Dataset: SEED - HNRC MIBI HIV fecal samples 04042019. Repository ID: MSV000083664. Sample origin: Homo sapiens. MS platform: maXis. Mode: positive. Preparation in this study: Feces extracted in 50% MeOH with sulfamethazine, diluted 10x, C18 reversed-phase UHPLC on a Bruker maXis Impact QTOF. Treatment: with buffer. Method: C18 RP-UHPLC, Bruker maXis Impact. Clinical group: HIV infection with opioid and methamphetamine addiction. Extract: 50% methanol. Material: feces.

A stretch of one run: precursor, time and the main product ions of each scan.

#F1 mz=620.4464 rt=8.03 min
540.0201; 999
478.0012; 393
558.0300; 318
414.3101; 311
476.0060; 240
455.9973; 198
393.9802; 196
415.9838; 150
339.2774; 149
413.9868; 133
201.1688; 131
215.1858; 117
541.0223; 110
331.9614; 89

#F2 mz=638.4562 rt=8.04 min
414.3102; 999
415.3137; 314
339.2767; 313
201.1699; 180
321.2668; 150
215.1858; 138
161.1365; 114
340.2796; 83
175.1524; 76
158.0850; 76
252.1651; 61
416.3186; 52
149.1365; 43
238.1525; 43

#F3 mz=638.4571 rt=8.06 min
414.3109; 999
339.2775; 337
415.3152; 321
321.2658; 206
201.1687; 150
340.2812; 139
215.1862; 126
161.1370; 113
158.0859; 99
149.1357; 79
175.1530; 66
229.1648; 62
416.3177; 57
211.1527; 50

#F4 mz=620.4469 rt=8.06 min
540.0203; 999
478.0015; 437
558.0324; 344
393.9810; 251
455.9988; 234
476.0041; 216
414.3108; 150
415.9808; 145
413.9857; 140
331.9612; 118
541.0214; 111
351.9704; 91
339.2755; 53
269.9455; 53

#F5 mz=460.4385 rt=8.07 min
369.3618; 999
428.4110; 391
370.3642; 347
161.1374; 251
401.3865; 241
135.1217; 207
147.1214; 205
175.1532; 162
149.1371; 141
386.3860; 131
429.4126; 129
109.1042; 113
402.3895; 108
243.2159; 102

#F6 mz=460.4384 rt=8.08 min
369.3628; 999
428.4104; 450
161.1372; 418
370.3658; 332
147.1222; 298
135.1214; 251
401.3886; 250
175.1530; 229
149.1383; 169
165.0977; 167
215.1846; 164
429.4206; 163
121.1045; 151
243.2173; 140

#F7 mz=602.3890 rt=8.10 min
602.3872; 999
485.3745; 35
599.4288; 21
233.1966; 20
600.5054; 19
303.1395; 19
89.0626; 18
460.2623; 18
133.0855; 17
403.2990; 16

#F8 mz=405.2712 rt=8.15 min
405.2725; 999
403.2927; 118
293.1454; 71
120.0846; 58

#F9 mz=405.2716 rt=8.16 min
405.2723; 999
403.2914; 112
293.1447; 55

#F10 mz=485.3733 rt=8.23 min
485.3737; 999
483.3926; 88
482.3842; 75

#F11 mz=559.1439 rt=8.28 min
559.1447; 999
301.2176; 264
357.0771; 182
225.0570; 141
355.0758; 115
556.3624; 94
301.0662; 93
356.0786; 84
358.0769; 80
282.0593; 73
223.0672; 73
286.0144; 67
557.3589; 67
299.0704; 66

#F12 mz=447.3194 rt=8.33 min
447.3194; 999
444.3598; 219
445.3573; 115
444.4294; 80
387.2960; 78
165.0965; 39
187.0404; 28
167.0734; 20

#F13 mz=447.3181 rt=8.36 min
447.3188; 999
444.3629; 577
445.3612; 303
445.4491; 177
444.4302; 159
387.2966; 146
165.1023; 69
187.0437; 67

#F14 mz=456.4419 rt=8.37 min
456.4431; 999
414.4204; 484
415.4244; 153
161.1345; 39
135.1189; 33
147.1223; 31
109.1032; 27
454.4266; 27
149.1368; 27
175.1516; 26
95.0893; 22
121.1097; 21
107.0895; 21
397.3937; 17

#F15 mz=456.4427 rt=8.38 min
456.4419; 999
414.4193; 390
415.4219; 133
149.1367; 39
135.1184; 32
95.0884; 31
161.1362; 31
189.1681; 30
123.1194; 27
147.1202; 26
175.1530; 20
201.1700; 19
221.2327; 16
416.4276; 16

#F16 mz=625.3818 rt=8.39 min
622.0434; 999
623.0455; 262
540.0192; 131
558.0303; 43
477.9995; 39
393.9801; 38
476.0068; 32
541.0225; 28
351.9678; 25
455.9990; 25
413.9894; 23
331.9635; 21

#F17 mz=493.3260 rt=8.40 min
493.3261; 999
362.1990; 79
291.2189; 53
363.2029; 41
418.2602; 40
111.0435; 32

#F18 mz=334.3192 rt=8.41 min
334.3188; 999
95.0885; 119
81.0729; 84
67.0588; 69
154.1275; 67
81.0361; 52
98.0650; 51
109.1037; 46
208.1768; 42
168.1405; 39
278.2543; 38
121.1049; 29
135.1208; 28
140.1102; 27

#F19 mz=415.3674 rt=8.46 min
151.0791; 999
191.1120; 267
152.0835; 135
177.0957; 77
205.1257; 73
123.0852; 40
165.0958; 31
95.0877; 23
192.1135; 22

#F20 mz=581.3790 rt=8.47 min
581.3800; 999
309.2666; 241
355.2733; 241
337.2616; 141
115.0898; 84
95.0875; 65
356.2740; 62
215.1853; 61
397.3820; 59
97.1056; 47
245.1605; 44
161.1362; 43
357.2891; 41
579.3804; 36

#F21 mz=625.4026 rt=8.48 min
622.0436; 999
623.0475; 238
540.0192; 123
625.4096; 81
558.0309; 44
477.9994; 41
541.0212; 27
476.0058; 23
455.9986; 23
393.9774; 21

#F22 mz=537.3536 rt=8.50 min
537.3520; 999
142.0304; 44
282.2889; 24

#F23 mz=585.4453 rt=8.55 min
109.1047; 999
582.3845; 425
221.1590; 262
157.1061; 258
119.0896; 239
133.1048; 230
159.1210; 227
175.1523; 203
171.1202; 186
583.3860; 184
197.1383; 183
145.1044; 166
201.1680; 154
209.1403; 144

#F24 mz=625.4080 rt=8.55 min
622.0438; 999
623.0463; 254
540.0199; 108
625.4078; 93
478.0007; 55
558.0290; 43
393.9805; 30
476.0065; 27
455.9969; 26
541.0237; 25

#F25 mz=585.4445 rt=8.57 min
109.1045; 999
582.3842; 534
145.1047; 364
221.1592; 289
157.1057; 223
201.1689; 218
583.3855; 213
197.1373; 195
119.0887; 190
133.1055; 186
159.1200; 177
175.1520; 170
173.1373; 164
209.1373; 163

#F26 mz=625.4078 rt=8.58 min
622.0435; 999
623.0458; 253
540.0186; 134
625.4070; 84
478.0010; 46
558.0308; 42
393.9802; 29
476.0054; 29
455.9975; 27
541.0226; 24
413.9885; 24
415.9801; 20

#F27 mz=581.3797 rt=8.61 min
581.3795; 999
109.1025; 51
159.1252; 24
285.1335; 23
171.1193; 22
223.1553; 22
157.1044; 20
257.1407; 19

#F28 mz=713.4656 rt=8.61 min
713.4619; 999
694.5908; 281
711.5367; 159
306.2863; 132
695.5988; 116
692.5744; 105
711.4384; 65
711.9548; 64
128.0735; 56
539.5341; 49
538.5314; 47
693.5727; 41
537.4758; 37
255.2140; 35

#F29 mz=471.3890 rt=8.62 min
471.3890; 999
458.3204; 96
90.0576; 52
194.0330; 23
270.2134; 22
163.1520; 17
121.1039; 12
192.0524; 10
208.0445; 9
151.0777; 8
83.0894; 7
251.0522; 7

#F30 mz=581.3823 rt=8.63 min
581.3810; 999
357.2910; 75
358.2996; 32
145.1079; 29
243.1203; 28
534.3719; 28
109.1051; 27
201.1705; 25
285.1310; 24
173.1373; 24
121.1042; 22
303.1483; 20

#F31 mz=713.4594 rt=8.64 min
713.4641; 999
694.5923; 291
306.2891; 163
695.5989; 120
538.5352; 66
711.5285; 60
711.4373; 54
693.5894; 50
254.2183; 49
692.5854; 48
145.1055; 39
696.6076; 37
711.3947; 36
710.5092; 35

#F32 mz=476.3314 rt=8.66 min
458.3200; 999
459.3247; 379
194.0325; 117
460.3262; 99
473.3914; 42
195.0378; 31
250.0979; 30
461.3253; 22

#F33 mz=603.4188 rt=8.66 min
397.2825; 999
603.4160; 987
229.1258; 358
398.2835; 247
601.3738; 75
230.1314; 51
359.2929; 37
399.2899; 34
358.2928; 22

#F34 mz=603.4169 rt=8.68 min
397.2820; 999
603.4164; 903
229.1261; 441
398.2859; 268
601.3769; 85
230.1318; 69
399.2863; 51
301.1654; 49
601.6902; 38
359.2944; 36
358.2903; 32
147.1196; 23
357.2833; 22
277.2218; 21

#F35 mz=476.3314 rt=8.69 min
458.3211; 999
459.3256; 300
194.0308; 108
473.3901; 83
474.3924; 43
460.3217; 41
195.0378; 34
307.1194; 28
250.0945; 23
363.1832; 22

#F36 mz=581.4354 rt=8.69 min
357.2877; 999
358.2895; 309
161.1365; 150
175.1534; 90
275.2061; 81
221.1581; 72
195.1433; 65
215.1840; 62
229.2006; 62
149.1378; 60
189.1693; 60
201.1683; 60
147.1202; 59
163.1531; 59

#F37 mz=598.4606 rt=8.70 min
357.2892; 999
115.0892; 478
358.2932; 390
397.2812; 285
229.1267; 217
161.1368; 167
339.2766; 140
175.1528; 131
135.1226; 131
301.1610; 117
355.3038; 97
133.1024; 89
149.1367; 89
595.4476; 84

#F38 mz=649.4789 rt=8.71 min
649.4797; 999
646.4164; 170
268.2818; 158
646.9171; 115
226.2601; 80
277.2209; 64
546.8423; 64
233.1948; 54
647.4173; 51
254.2144; 31
547.3587; 30
121.0749; 27
165.0980; 27

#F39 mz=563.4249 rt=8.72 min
561.4264; 999
563.4308; 138
357.2894; 119
282.2902; 51
247.1785; 39
164.0125; 38
162.1396; 36
135.1201; 32
358.2885; 31
187.1526; 30
310.3152; 29
449.3008; 28
215.1816; 27
181.1386; 26

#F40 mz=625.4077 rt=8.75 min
622.0434; 999
623.0472; 281
540.0186; 125
625.4060; 101
478.0002; 45
558.0343; 36
393.9801; 36
476.0054; 27
541.0235; 27
413.9901; 20

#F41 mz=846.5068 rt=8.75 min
846.5063; 999
844.0293; 128
277.2247; 97
844.5367; 79
233.1885; 68
801.5241; 67
843.5416; 61
843.5884; 57
814.5158; 56
844.4943; 48
177.1167; 43
669.4258; 32

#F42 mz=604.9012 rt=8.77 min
604.8984; 999
603.3939; 120
602.3842; 91
602.8848; 79
397.2815; 73
502.8183; 62
601.8955; 62
229.1248; 58
254.2183; 57
503.3247; 55
95.0897; 37
257.1383; 30
289.1599; 30
164.0125; 28

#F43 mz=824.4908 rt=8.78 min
824.4921; 999
821.5767; 195
822.5689; 137
792.4969; 83
233.1967; 79
822.0141; 63
792.9946; 41
780.4628; 39
357.2855; 38
397.3224; 38
757.4905; 37
450.1050; 34
165.0916; 31
793.4955; 28

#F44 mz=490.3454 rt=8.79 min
472.3350; 999
473.3386; 328
208.0472; 98
474.3369; 82

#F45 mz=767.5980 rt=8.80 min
357.2872; 999
358.2911; 308
339.2747; 71
713.5681; 44
247.1759; 39
359.2947; 38
221.1605; 27
243.2181; 27
215.1865; 23
495.2670; 23
161.1358; 22
321.2645; 20
275.2089; 20

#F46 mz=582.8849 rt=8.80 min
581.3800; 999
582.8831; 834
109.1041; 148
480.8069; 143
133.1048; 78
580.3688; 78
145.1046; 74
173.1372; 59
580.8721; 49
159.1208; 46
119.0902; 45
185.1342; 43
481.3057; 41
558.0290; 40

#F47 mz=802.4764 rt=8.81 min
802.4774; 999
277.2220; 58
799.9890; 55
233.1956; 46
800.4918; 36
757.4827; 32
770.4865; 30
133.0887; 29
770.9838; 27
409.3392; 22
147.0824; 20
758.4850; 20
278.2254; 17
177.1148; 17

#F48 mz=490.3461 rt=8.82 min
472.3352; 999
473.3389; 342
208.0483; 140
474.3364; 89
209.0531; 26
490.3387; 21

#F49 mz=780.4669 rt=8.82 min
780.4650; 999
233.1965; 65
777.5508; 63
757.4866; 44
277.2231; 42
778.4833; 36
778.5500; 31
777.9823; 30
713.4504; 30
669.4360; 28
357.2896; 25
165.0967; 22
758.4930; 21
777.6181; 20

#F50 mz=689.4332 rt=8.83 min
689.4288; 999
357.2878; 75
233.1978; 67
277.2237; 55
686.4615; 54
668.5837; 52
687.4637; 38
687.5140; 31
355.2174; 30
281.2555; 29
687.5799; 28
121.0686; 27
147.0850; 24
659.9302; 24

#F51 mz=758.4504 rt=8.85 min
758.4516; 999
277.2238; 60
756.4685; 41
233.1975; 39
713.4647; 37
726.4611; 27
726.9585; 27
755.9775; 25
121.0682; 22
669.4261; 20
147.0829; 18
714.4492; 14
165.0951; 14
581.3753; 12

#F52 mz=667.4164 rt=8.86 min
667.4178; 999
524.5139; 276
525.5189; 112
282.2986; 63
240.2733; 60
277.2252; 57
312.3001; 46
664.9615; 40
135.1203; 37
233.1957; 36
161.1356; 27
665.4374; 27
526.5134; 26
111.1190; 25

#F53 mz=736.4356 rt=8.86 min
736.4370; 999
713.4642; 59
233.1964; 55
277.2238; 51
268.2820; 46
704.4471; 32
734.4568; 26
669.4324; 25
704.9484; 24
733.9583; 24
625.4006; 20
226.2609; 18
714.4682; 16
407.2106; 15

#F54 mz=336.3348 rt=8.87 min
336.3340; 999
280.2687; 125
95.0880; 79
81.0379; 65
126.0944; 54
95.0525; 52
109.1055; 51
98.0623; 41
97.1057; 41
168.1420; 36
196.1730; 35
81.0730; 31
212.2431; 31
84.0469; 30

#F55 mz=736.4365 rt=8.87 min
736.4375; 999
713.4600; 55
268.2820; 48
669.4319; 43
233.1963; 43
415.3133; 43
277.2225; 40
226.2580; 32
704.9403; 26
704.4473; 26
414.3060; 24
733.9531; 23
165.0951; 22
234.1987; 21

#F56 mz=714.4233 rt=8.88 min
714.4241; 999
694.5912; 52
669.4344; 46
233.1945; 43
414.3101; 43
277.2241; 38
711.9445; 24
695.5992; 20
712.4472; 19
625.4042; 17
670.4376; 16
682.9364; 15
682.4334; 14
234.1983; 13

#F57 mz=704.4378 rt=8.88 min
704.4373; 999
233.1953; 97
277.2245; 80
121.0699; 60
133.0875; 56
184.0775; 54
451.2361; 38
363.1851; 35
669.4397; 28
702.4569; 27
147.0836; 23
165.0964; 23
625.4045; 22
407.2131; 20

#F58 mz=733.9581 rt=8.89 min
414.3102; 999
415.3137; 283
233.1958; 219
184.0788; 205
277.2230; 204
339.2754; 181
713.4550; 158
416.3239; 145
268.2837; 95
201.1678; 88
165.0961; 85
133.0917; 83
669.4388; 81
215.1852; 76

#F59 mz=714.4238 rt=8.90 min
714.4242; 999
694.5920; 75
233.1954; 56
414.3089; 47
695.5966; 43
669.4357; 39
277.2242; 34
682.4291; 29
121.0682; 24
625.4069; 21
682.9319; 17
711.9393; 16
696.5975; 15
165.0960; 15

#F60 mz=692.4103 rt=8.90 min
692.4100; 999
233.1969; 48
669.4345; 45
277.2221; 40
625.4069; 25
660.4268; 19
147.0827; 18
581.3836; 18
670.4366; 17
407.2134; 15
121.0688; 14
690.4251; 14
355.2710; 13
537.3591; 13
